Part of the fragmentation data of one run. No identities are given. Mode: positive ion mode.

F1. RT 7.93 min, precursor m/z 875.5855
123.0405:16 137.0571:11 181.0827:15 195.1005:21 197.0787:12 211.0939:14 223.0924:15 253.1024:12 255.1194:24 269.1349:12 425.2190:12 441.2118:11 443.2290:13 499.2528:14 819.5236:21 873.4719:13 873.5684:132 875.5852:999

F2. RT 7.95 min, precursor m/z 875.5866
122.0950:10 123.0407:23 137.0570:11 197.0802:18 209.0767:10 237.1072:15 255.1217:10 295.1538:13 383.1683:12 399.1947:11 439.1926:13 439.2316:11 443.2244:12 459.2282:15 575.4308:13 819.5264:19 873.5733:79 875.5861:999

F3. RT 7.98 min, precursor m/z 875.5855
123.0408:27 137.0567:20 179.1049:17 193.0806:11 197.0777:29 209.0782:20 211.0945:20 237.1104:15 253.1037:13 255.1189:16 311.1479:13 441.2072:13 443.2227:17 513.2229:12 819.5211:24 821.5337:16 873.5789:52 875.5859:999

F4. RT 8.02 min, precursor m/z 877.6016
123.0411:50 181.0840:17 195.0994:17 209.0794:19 237.1060:17 295.1541:19 441.2150:18 443.2200:25 821.5314:22 874.5789:59 875.5848:569 877.6003:999

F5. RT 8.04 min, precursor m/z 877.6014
123.0410:27 165.0514:13 179.0677:21 181.0847:14 195.0998:16 197.0774:19 209.0770:13 223.0929:13 237.1127:19 251.1277:13 255.1186:19 293.1389:14 295.1564:17 441.2128:16 821.5466:22 874.5872:23 875.5863:325 877.6019:999

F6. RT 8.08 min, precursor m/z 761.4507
123.0415:53 137.0565:46 181.0806:33 195.1000:34 197.0755:44 236.1463:35 255.1194:40 303.1565:148 311.1443:33 329.1564:37 385.1814:36 387.1985:36 397.1849:35 403.1963:33 498.3768:128 499.3842:33 759.5734:137 761.4515:999

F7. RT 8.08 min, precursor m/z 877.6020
123.0418:21 137.0562:21 181.0829:22 209.0790:30 211.0946:20 237.1120:21 255.1243:25 267.1209:23 369.1897:17 385.1819:24 427.2291:16 443.2295:30 445.2339:17 459.2260:24 821.5383:19 875.4738:15 875.5857:250 877.6027:999

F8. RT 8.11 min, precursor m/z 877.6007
123.0406:44 137.0559:27 181.0826:36 193.0838:29 195.0967:31 197.0756:40 209.0777:41 223.0938:33 251.1227:25 255.1216:39 311.1437:25 427.2227:28 437.2137:24 441.2043:25 459.2224:38 461.2378:29 875.5853:197 877.6019:999

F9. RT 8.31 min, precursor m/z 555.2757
122.0943:430 123.0399:999 137.0562:417 179.0682:420 179.1040:260 181.0828:425 195.0992:350 197.0792:459 209.0781:473 223.0910:214 237.1113:729 239.0889:211 251.1267:320 253.1048:225 295.1537:242 311.1470:268 313.1608:402 553.2755:240

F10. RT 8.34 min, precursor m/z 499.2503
122.0955:453 123.0406:748 137.0574:460 179.1034:322 181.0833:999 183.0622:324 193.0840:298 195.0989:782 197.0780:367 209.0778:350 211.0918:305 221.1144:304 223.0926:337 237.1107:706 251.1252:292 253.1045:356 255.1187:734 295.1532:368

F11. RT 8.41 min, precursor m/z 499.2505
122.0934:356 123.0408:999 137.0569:266 177.0884:258 179.0684:259 181.0823:686 183.0613:392 195.0979:331 197.0775:373 209.0778:412 223.0942:332 237.1092:246 251.1254:319 253.1046:395 255.1184:607 295.1526:525 369.1886:405 497.2431:265

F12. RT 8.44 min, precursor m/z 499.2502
121.0629:291 122.0955:267 123.0406:999 179.0666:571 181.0837:903 183.0651:348 193.0807:369 195.0988:655 197.0762:598 209.0749:425 223.0942:323 235.1299:360 237.1109:775 239.0900:283 251.1229:312 255.1215:333 325.1633:258 497.2337:289

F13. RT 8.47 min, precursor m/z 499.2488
121.0617:350 122.0976:327 123.0408:999 137.0570:610 177.0877:280 181.0819:567 193.0787:298 195.0986:537 197.0790:253 223.0918:376 237.1101:416 251.1246:361 253.1041:352 255.1178:674 295.1515:310 309.1699:279 367.1735:261 499.2537:252

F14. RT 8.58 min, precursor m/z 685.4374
123.0414:12 137.0557:6 195.0982:7 197.0775:9 209.0808:9 251.1295:6 253.1051:7 255.1214:8 295.1527:7 311.1439:7 323.1476:6 325.1649:8 329.1596:10 367.1736:6 369.1914:6 385.1799:7 387.1993:6 685.4381:999

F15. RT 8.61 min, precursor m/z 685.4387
685.4387:999

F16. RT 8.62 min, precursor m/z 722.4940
439.2035:38 495.2680:214 496.2712:55 551.3309:251 552.3351:100 607.3933:245 608.3969:81 663.4584:161 664.4603:76 685.4388:999 686.4419:221

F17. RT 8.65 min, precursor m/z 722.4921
495.2668:111 496.2654:34 551.3290:132 552.3329:42 607.3922:122 608.3954:53 663.4544:63 664.4554:36 685.4358:999 686.4415:215

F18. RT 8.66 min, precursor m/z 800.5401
123.0411:181 136.1109:121 137.0570:175 138.0903:999 179.0665:86 195.0999:102 197.0778:134 209.0758:98 237.1058:83 255.1212:107 269.1367:105 295.1512:94 311.1464:133 325.1628:93 381.1919:85 383.2012:81 439.2277:99 443.2216:94

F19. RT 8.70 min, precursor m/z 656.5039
152.0696:31 236.2008:65 280.1907:999 281.1939:174 579.4199:266 580.4242:108 597.4299:149 598.4362:60 656.5052:104

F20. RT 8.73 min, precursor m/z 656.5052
236.2007:67 262.1799:39 280.1913:999 281.1951:169 579.4216:264 580.4249:128 597.4313:145 598.4340:55 656.5067:102

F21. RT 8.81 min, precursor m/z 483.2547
121.0615:354 122.0948:999 123.0411:971 137.0555:537 181.0817:599 183.0628:232 193.0855:310 195.0972:363 197.0792:284 209.0779:357 221.1110:279 235.1298:330 237.1088:483 251.1270:254 267.1209:286 277.1396:363 295.1503:430 481.2392:329

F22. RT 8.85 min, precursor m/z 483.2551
122.0956:952 123.0411:999 137.0560:346 165.0517:272 177.0871:433 179.0695:457 181.0835:547 193.0799:287 195.0997:315 197.0776:360 223.0947:488 235.1315:284 237.1079:751 251.1234:373 267.1218:290 279.1553:284 295.1499:397 483.2496:302

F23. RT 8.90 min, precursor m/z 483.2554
121.0616:352 122.0957:722 123.0414:901 179.0668:262 181.0824:999 183.0639:310 193.0837:470 195.0990:519 197.0771:265 209.0769:426 223.0933:521 237.1092:847 251.1220:381 255.1190:410 267.1239:346 295.1494:349 481.2429:273 483.2551:338

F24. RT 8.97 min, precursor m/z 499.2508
121.0615:255 122.0955:303 123.0410:999 137.0577:552 181.0824:672 183.0614:280 193.0841:254 195.1024:521 197.0785:404 209.0789:296 223.0945:359 237.1090:653 239.0891:232 255.1213:631 267.1201:253 295.1545:366 309.1722:278 497.2699:274

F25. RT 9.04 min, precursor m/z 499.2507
121.0609:356 123.0413:999 137.0568:344 181.0814:731 183.0628:295 195.0976:393 197.0772:578 209.0779:304 211.0937:286 223.0930:384 235.1292:414 237.1098:686 251.1209:336 253.1042:296 255.1202:571 295.1526:378 497.2746:284 499.2553:343

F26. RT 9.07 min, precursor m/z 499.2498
123.0402:999 137.0559:348 179.0679:252 179.1041:338 181.0833:725 183.0623:327 193.0819:298 195.0983:495 197.0772:478 209.0787:447 221.1129:302 223.0941:279 235.1291:411 237.1095:660 253.1039:289 253.1381:308 255.1207:486 309.1666:373

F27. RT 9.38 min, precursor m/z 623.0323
209.0771:36 274.9326:37 289.9398:40 331.9517:60 333.9517:36 351.9582:56 393.9716:119 413.9734:93 415.9713:89 455.9875:105 457.9873:40 475.9930:130 477.9906:266 540.0057:700 541.0064:103 558.0192:252 559.0203:40 623.0330:999

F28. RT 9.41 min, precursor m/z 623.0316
209.0764:47 287.9487:45 289.9406:49 331.9539:100 351.9600:50 353.9521:49 393.9689:155 413.9778:71 415.9749:109 455.9866:148 457.9841:44 475.9920:140 477.9893:289 478.9845:54 540.0064:783 541.0090:114 558.0162:319 623.0320:999

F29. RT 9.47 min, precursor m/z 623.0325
274.9330:43 287.9465:46 290.9269:56 331.9552:139 351.9593:66 353.9537:62 373.9650:41 393.9680:144 413.9784:77 415.9733:155 455.9856:135 457.9778:48 475.9948:216 477.9901:273 540.0062:772 541.0062:125 558.0162:285 623.0311:999

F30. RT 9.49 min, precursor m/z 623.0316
125.9906:47 331.9527:68 351.9605:70 353.9533:42 393.9721:192 413.9756:132 415.9718:91 455.9885:132 457.9831:43 475.9921:154 477.9880:281 540.0053:785 541.0082:88 558.0161:288 623.0323:999

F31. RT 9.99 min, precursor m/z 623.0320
289.9422:58 291.9391:38 329.9589:39 331.9515:86 351.9586:76 373.9607:52 393.9713:162 411.9795:37 413.9755:90 415.9724:109 455.9845:136 457.9822:55 475.9921:129 477.9881:230 540.0058:768 541.0035:96 558.0165:235 623.0320:999

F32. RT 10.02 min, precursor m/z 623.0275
289.9442:68 331.9506:87 351.9588:80 393.9688:199 413.9729:119 415.9709:109 455.9848:134 457.9840:38 475.9886:216 477.9847:334 540.0017:832 541.0055:98 558.0131:280 559.0150:42 623.0276:999

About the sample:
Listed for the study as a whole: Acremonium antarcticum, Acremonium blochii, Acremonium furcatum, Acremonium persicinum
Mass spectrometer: impact HD
Preparation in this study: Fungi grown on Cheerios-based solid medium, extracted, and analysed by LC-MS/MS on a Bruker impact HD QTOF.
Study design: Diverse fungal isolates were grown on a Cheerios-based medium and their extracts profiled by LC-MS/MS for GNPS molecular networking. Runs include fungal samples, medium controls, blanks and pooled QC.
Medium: Cheerios-based medium
Material: fungal culture extract
Title: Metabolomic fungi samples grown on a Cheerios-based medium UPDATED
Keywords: Metabolomic, fungi, Microbes, Cheerios
